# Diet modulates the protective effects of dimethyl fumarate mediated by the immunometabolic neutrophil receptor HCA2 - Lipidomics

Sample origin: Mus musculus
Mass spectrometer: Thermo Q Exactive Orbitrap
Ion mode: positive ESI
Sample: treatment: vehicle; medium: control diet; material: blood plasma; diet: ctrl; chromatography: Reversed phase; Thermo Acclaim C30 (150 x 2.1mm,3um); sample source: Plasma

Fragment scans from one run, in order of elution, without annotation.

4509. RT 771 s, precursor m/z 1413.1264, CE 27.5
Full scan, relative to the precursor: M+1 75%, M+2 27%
strong (>30%): 146.9819 589.5540 611.5411 735.5298 794.5950
medium (5-30%): 125.0654 128.0898 340.6763

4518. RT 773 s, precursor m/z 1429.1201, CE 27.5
strong (>30%): 146.9822 605.5521 627.5342 751.5272 810.6014
medium (5-30%): 467.2551
weak (<5%): 109.1013 111.1171 188.0092 265.2532 267.2685 313.7089 469.2672 526.3229 627.6231 650.5892 884.3015 1260.5902

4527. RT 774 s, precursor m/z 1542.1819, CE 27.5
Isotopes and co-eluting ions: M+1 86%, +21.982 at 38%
strong (>30%): 184.0741
weak (<5%): 109.5327 125.0004 159.4936 212.1048 345.0429 779.3610 788.6203 1106.6393 1197.5941 1397.4673

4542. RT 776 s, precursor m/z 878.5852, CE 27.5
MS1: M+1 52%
strong (>30%): 86.0967 146.9823 627.5348 751.5275
medium (5-30%): 605.5524 810.5993
weak (<5%): 71.0733 81.0702 83.0858 91.9518 95.0858 97.1019 109.1015 135.1170 164.9928 188.0097 265.2540 467.2546 469.2720 526.3326 627.4296 627.6428

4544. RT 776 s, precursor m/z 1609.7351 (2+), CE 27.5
strong (>30%): 627.5354 650.5871 751.5255 774.5773 810.6010
medium (5-30%): 234.5644 308.2257 321.0994 323.2931 336.1405 605.5541 606.5624 651.5938 752.5325 775.5836 811.6073 833.6512 834.6506

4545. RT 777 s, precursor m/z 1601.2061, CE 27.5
strong (>30%): 184.0740
medium (5-30%): 146.9822 185.0774 627.5343 628.5389 629.5389 752.5295 811.6027
weak (<5%): 124.9998 198.0894 467.2569 605.5516 606.5599 607.5644 630.5439 650.5876 751.5305 753.5377 810.5978 812.6025 813.6171

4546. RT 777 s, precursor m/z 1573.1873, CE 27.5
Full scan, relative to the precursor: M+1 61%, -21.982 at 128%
strong (>30%): 146.9821 184.0740
medium (5-30%): 125.0003 185.8759 207.7361 494.5060 579.5414 601.5183 602.5292 606.5703 627.5344 628.5345 725.5129 739.9169 751.5294 752.5276 784.5809 810.6057 811.6129 1514.9175
weak (<5%): 122.8994 154.2794

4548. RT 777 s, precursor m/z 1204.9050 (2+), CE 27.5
strong (>30%): 605.5529 627.5339 751.5270 810.6004 811.6036
medium (5-30%): 606.5552 628.5388 752.5291
weak (<5%): 184.0735 198.0886 219.2940 231.7193 238.1362 253.4677 455.6687 467.2557 493.4509 628.6406 650.5850 833.6488 929.6402

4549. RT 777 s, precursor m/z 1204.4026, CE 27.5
strong (>30%): 86.0966 146.9822 627.5329 751.5287 810.5987
medium (5-30%): 91.9521 605.5514
weak (<5%): 184.8751 198.0896 354.9356 367.9690 429.2061 452.9195 459.3809 485.9704 516.4827 628.5328 651.5933 652.5956 811.5910

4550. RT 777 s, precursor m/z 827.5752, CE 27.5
strong (>30%): 184.0740
medium (5-30%): 86.0967 162.9562 185.0775
weak (<5%): 87.1001 91.9495 91.9558 125.0001 768.5072

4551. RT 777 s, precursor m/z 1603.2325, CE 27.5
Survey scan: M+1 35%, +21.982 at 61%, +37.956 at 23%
strong (>30%): 184.0740
medium (5-30%): 146.9818 185.0770 650.5898
weak (<5%): 124.9996 139.2580 162.1777 175.4649 186.0788 489.4560 536.7535 564.0502 627.5309 651.5927 774.5823 852.3915 945.5551 1179.1388

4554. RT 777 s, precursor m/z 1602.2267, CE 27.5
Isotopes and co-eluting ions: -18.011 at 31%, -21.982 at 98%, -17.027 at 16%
strong (>30%): 184.0739
medium (5-30%): 146.9815 185.0773
weak (<5%): 124.9997 178.7248 186.0789 198.0893 269.8263 467.8481 509.3455 627.5375 628.5370 629.5440 650.5878 751.5295 752.5273 753.5354 810.5984 811.5962 812.6079 813.6169 1424.4763

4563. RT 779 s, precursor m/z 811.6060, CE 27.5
strong (>30%): 184.0741
medium (5-30%): 86.0967 146.9822
weak (<5%): 91.9520 104.1074 125.0002 628.5384

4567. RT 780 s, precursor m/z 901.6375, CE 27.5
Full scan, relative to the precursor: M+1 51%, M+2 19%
strong (>30%): 650.5871 774.5805
medium (5-30%): 86.0967 146.9822 833.6543
weak (<5%): 86.0638 91.9530 92.0358 97.1258 170.0679 184.0735 555.3240 576.6587 610.5945 628.6002 650.6830

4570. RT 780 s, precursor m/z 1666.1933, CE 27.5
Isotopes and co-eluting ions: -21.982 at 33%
strong (>30%): 146.9821 627.5354 751.5298 810.5989
medium (5-30%): 225.9998 234.9432 240.5627 275.7860 329.6793 371.0706 605.5541 628.5292 650.5956 774.5795 833.6517 1476.8510

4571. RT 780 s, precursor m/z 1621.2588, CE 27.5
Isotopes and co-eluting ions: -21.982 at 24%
strong (>30%): 146.9822 184.0739 627.5352 650.5868 651.5905 774.5789 775.5829
medium (5-30%): 198.0893 605.5518 606.5592 628.5318 751.5281 752.5298 810.6029 811.6046 833.6544 834.6604
weak (<5%): 526.3329 652.5935 663.6893 1288.1735 1447.8820

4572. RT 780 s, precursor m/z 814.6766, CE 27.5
strong (>30%): 184.0740
medium (5-30%): 185.0774 186.0783
weak (<5%): 86.0966 125.0002

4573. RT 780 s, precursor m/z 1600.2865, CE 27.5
strong (>30%): 184.0739
medium (5-30%): 146.9822 606.5542 627.5347 628.5367 629.5388 751.5294 752.5324 810.6038 811.6063 812.6118
weak (<5%): 124.9998 185.0774 198.0892 605.5535 607.5610 650.5891 651.6029 753.5335 788.6230 789.6202 930.4310

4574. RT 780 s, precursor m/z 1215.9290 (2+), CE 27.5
strong (>30%): 627.5339 650.5873 651.5914 751.5256 774.5792 810.6008 833.6537
medium (5-30%): 605.5546 606.5589 628.5345 752.5284 775.5817 811.6024 834.6509
weak (<5%): 198.0898 412.9062 417.0509 508.3744 675.6016 1176.6505 1252.2202 2141.2683

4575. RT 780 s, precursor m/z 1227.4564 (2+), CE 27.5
strong (>30%): 650.5879 774.5795 833.6520
medium (5-30%): 627.5359 651.5916 751.5266 775.5837 810.6044 811.6118 834.6633
weak (<5%): 231.5476 262.4580 488.2368 605.5435 606.5625 628.5321 752.5380 840.9603 868.1825 1294.6648 1612.0433 2440.8677

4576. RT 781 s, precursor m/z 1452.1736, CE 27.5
strong (>30%): 650.5863 774.5815
medium (5-30%): 102.9479 146.9827 775.5645 810.5820 833.6476 1082.9792

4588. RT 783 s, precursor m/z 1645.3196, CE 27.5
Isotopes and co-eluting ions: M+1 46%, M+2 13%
strong (>30%): 650.5851 651.5923 774.5811
medium (5-30%): 146.9818 246.3133 305.2759 307.6405 426.0384 507.3588 507.4337 650.6769 652.6018 775.5879 810.5965 827.2691 833.6561 834.6531
weak (<5%): 121.0001 125.6430 185.9552 197.7689 251.5169

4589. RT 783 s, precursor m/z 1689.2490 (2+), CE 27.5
strong (>30%): 650.5878 751.5323 774.5768 810.5981 833.6534
medium (5-30%): 283.5485 384.4452 627.5355 651.5961 775.5910 834.6676 967.5244 2451.3643 2532.4744

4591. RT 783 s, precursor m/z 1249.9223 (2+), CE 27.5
strong (>30%): 627.5333 650.5858 751.5264 774.5792 810.5999 833.6522
medium (5-30%): 192.6566 198.0891 201.0400 215.4017 269.9787 270.1222 324.9796 334.9843 504.0910 605.5526 628.5389 651.5971 752.5294 775.5847 811.6114 2316.8672

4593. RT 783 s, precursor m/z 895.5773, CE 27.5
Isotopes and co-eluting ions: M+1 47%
strong (>30%): 86.0966 91.9509 146.9822 627.5342 751.5307 810.6014
medium (5-30%): 91.9109 147.9849 307.2986 473.7559 475.8137 605.5483 757.5308 834.5253

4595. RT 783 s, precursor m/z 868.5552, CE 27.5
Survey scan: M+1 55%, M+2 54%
strong (>30%): 91.9529 146.9818 605.5480 627.5352 751.5312
medium (5-30%): 86.0968 184.0743 470.9271 810.5925

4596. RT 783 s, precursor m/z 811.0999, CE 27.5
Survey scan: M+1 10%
strong (>30%): 86.0967 146.9823 184.0739 627.5342
medium (5-30%): 605.5533 751.5243
weak (<5%): 57.0705 69.0705 71.0735 71.0861 81.0705 83.0858 85.1018 91.9498 95.0863 97.1020 109.1021 265.2549 267.2695 467.2525 606.5516 628.5350

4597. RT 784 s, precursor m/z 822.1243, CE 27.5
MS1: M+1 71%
strong (>30%): 91.9523 146.9821 184.0740
medium (5-30%): 59.9690 86.0971 137.1064 179.0419

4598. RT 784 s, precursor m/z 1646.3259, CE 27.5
strong (>30%): 650.5894 651.5895 774.5777 775.5866
medium (5-30%): 128.1032 146.9818 304.5624 366.8280 544.5546 589.6930 652.5887 776.5920 833.6606 834.6628

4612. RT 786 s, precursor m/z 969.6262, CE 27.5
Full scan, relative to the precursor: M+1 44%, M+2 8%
strong (>30%): 650.5889 774.5797
medium (5-30%): 86.0967 90.9584 91.9495 101.9544 112.0791 146.9824 290.7196 306.1769 519.8392 553.7397 650.4973 794.8552 833.6398

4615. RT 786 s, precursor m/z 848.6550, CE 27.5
strong (>30%): 184.0740
medium (5-30%): 86.0966 91.9490 146.9824 665.5571
weak (<5%): 88.9262 113.9049 128.1019 246.1602 277.2724 362.6567 384.3388 409.3617 621.3104 784.1035 789.5404

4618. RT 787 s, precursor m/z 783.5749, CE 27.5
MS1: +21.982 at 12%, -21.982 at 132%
strong (>30%): 184.0740
medium (5-30%): 86.0969 91.9507 146.9824 185.0776
weak (<5%): 66.0294 82.8729 127.1354 176.1407 295.0751 454.4439 551.3567

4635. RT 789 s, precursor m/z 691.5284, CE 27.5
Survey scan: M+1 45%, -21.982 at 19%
strong (>30%): 91.9497 691.5300
medium (5-30%): 91.9559 111.1454 339.2901 353.2473 394.7650 422.6882
weak (<5%): 130.0482

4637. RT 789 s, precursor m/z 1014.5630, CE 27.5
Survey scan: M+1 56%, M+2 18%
strong (>30%): 86.0968 91.9488 91.9553 146.9824 627.5331 751.5231 810.5986
medium (5-30%): 232.8647 407.9455 436.0945 504.3546 525.8521 559.8385 605.5503 736.1226 736.3658 753.5371 930.3801

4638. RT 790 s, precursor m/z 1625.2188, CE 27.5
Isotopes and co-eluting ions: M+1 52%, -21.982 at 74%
strong (>30%): 139.0045 146.9823 162.2229 184.0737 189.7701 604.4884 627.5340 751.5229 1105.6381 1131.4224 1150.3677 1250.0771 1512.2412

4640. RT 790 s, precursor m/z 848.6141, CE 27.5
strong (>30%): 184.0740
medium (5-30%): 86.0968 91.9486 146.9822 643.5655 665.5501
weak (<5%): 77.8701 91.9544 98.9380 183.0762 497.0845 595.0702 789.5410

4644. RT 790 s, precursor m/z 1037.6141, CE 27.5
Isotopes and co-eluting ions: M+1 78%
strong (>30%): 91.9507 650.5901 774.5757
medium (5-30%): 119.9407 132.8291 146.9826 152.0283 174.0163 305.2546 309.2784 440.4497 729.6291 833.6511 990.3755

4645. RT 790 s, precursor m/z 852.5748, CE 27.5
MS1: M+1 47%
strong (>30%): 86.0969 91.9521 146.9820 162.9563 184.0738 601.5145 725.5083
medium (5-30%): 143.0932 187.8634 579.5353 757.7897 784.5831 843.2676

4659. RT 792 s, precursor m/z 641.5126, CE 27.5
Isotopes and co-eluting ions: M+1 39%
strong (>30%): 641.5115
medium (5-30%): 91.9505 184.0889
weak (<5%): 59.9538

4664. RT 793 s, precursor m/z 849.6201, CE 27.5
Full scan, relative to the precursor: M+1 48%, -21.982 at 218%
strong (>30%): 184.0739
medium (5-30%): 86.0967 91.9486 91.9547 146.9820 185.0776 263.2648 666.5461

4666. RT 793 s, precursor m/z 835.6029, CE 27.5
strong (>30%): 86.0967 146.9820 184.0738 652.5972
medium (5-30%): 87.1002 91.9518 185.0772 569.3829 650.5809 651.5862 665.1619 776.5906

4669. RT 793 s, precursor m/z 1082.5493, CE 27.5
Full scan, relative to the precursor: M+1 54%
strong (>30%): 91.9513 146.9821 627.5306 751.5243 810.5984
medium (5-30%): 182.0356 309.8629 576.9597 849.6744

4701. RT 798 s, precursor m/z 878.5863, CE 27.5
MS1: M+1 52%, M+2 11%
strong (>30%): 86.0967 146.9821 627.5338 751.5285 810.6019
medium (5-30%): 91.9494 605.5514
weak (<5%): 111.1285 122.0552 188.0098 248.0379 350.0679 366.9341

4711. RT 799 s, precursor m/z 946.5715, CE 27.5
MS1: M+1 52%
strong (>30%): 86.0968 91.9543 146.9823 605.5509 627.5331 751.5225
medium (5-30%): 84.9145 268.9647 287.1482 678.5577 810.5930 875.0004

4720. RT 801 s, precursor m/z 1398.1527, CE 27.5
strong (>30%): 146.9822 627.5309 628.5366 752.5287
medium (5-30%): 101.0532 107.9101 130.1318 165.1756 188.8289 501.2906 1143.2725 1358.0333

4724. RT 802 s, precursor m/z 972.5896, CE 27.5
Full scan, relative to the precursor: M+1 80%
strong (>30%): 86.0967 91.9517 146.9824 653.5474 777.5394
medium (5-30%): 76.0372 259.2344 336.0767 353.7088 390.0256 391.1325 396.2434 452.1485 631.5703 836.6149

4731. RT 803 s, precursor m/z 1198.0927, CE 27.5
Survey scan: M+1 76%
strong (>30%): 610.5418
weak (<5%): 91.9524 349.8408 609.5317 610.6492 611.5434 717.0300

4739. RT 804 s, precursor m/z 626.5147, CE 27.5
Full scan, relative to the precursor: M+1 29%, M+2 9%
strong (>30%): 91.9534 262.2527
medium (5-30%): 96.0752 108.0109 181.9142

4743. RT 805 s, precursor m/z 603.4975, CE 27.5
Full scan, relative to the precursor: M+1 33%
strong (>30%): 603.4990
medium (5-30%): 64.9688 71.0859 91.9492 109.1052 221.9637 243.9731 252.2138 453.9219

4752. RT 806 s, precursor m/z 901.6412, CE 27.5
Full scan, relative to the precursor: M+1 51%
strong (>30%): 91.9495 184.0741 650.5856 774.5861
medium (5-30%): 86.0968 96.0168 112.9001 146.9825 203.8274 239.8073 551.2828 593.4664 885.3176

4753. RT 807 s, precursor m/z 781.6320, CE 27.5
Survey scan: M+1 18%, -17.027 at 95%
strong (>30%): 184.0741
medium (5-30%): 86.0967 91.9478 91.9527 146.9824 185.0779 412.7213 490.8944 633.1078
weak (<5%): 422.2168 533.3289

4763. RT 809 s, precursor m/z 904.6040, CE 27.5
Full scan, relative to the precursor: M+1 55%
strong (>30%): 86.0969 146.9823 653.5485 777.5370
medium (5-30%): 91.9483 91.9541 309.2787 503.0025 519.5563 631.5638 836.5944

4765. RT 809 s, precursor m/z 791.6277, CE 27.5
strong (>30%): 184.0741 264.2692 265.2729
medium (5-30%): 91.9483 91.9541 185.0779 186.0789 252.2693 262.2530 263.2591 264.2946 282.2823
weak (<5%): 157.8433 172.0540 208.2315 253.2758 287.2465 384.4219 408.1082 750.2483

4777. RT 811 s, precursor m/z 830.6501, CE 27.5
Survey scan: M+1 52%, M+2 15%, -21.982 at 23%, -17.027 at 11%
strong (>30%): 830.6513
weak (<5%): 91.9505 184.0749 260.7458 349.7346 396.7980 517.6108

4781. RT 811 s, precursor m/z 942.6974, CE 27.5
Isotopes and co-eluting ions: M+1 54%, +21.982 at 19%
strong (>30%): 91.9508 219.1740 361.2754 364.2602
medium (5-30%): 65.9458 195.9485 528.1913 782.1284

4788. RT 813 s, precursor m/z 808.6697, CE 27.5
strong (>30%): 86.0966 146.9822 184.0739 264.2698 625.5837
medium (5-30%): 61.0935 91.9519 185.0786 262.2532 316.8435 334.3945 457.8354 603.5246 712.7471 749.5488
weak (<5%): 67.0550

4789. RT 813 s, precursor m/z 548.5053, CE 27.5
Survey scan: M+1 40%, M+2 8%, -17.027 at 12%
strong (>30%): 91.9536 128.1155 152.0923 163.1454 198.8395 240.8654 244.0667 261.8567 266.0454 442.8548

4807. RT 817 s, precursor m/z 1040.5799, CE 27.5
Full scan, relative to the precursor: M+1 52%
strong (>30%): 91.9502 146.9828 653.5489 777.5381 836.6133
medium (5-30%): 86.0973 95.9584 155.8894 192.1207 261.8153 641.5490 980.2314 1025.7230

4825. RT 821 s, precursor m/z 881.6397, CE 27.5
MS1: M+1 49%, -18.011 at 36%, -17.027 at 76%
strong (>30%): 91.9503
medium (5-30%): 111.1231 200.1938 370.8185 399.4573 611.7261

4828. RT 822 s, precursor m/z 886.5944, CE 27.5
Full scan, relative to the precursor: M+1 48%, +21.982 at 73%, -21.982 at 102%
strong (>30%): 91.9523 222.0145
medium (5-30%): 92.9059 120.9665 220.8100 307.1039 337.3506 349.0543 519.5430 675.9214 754.1574
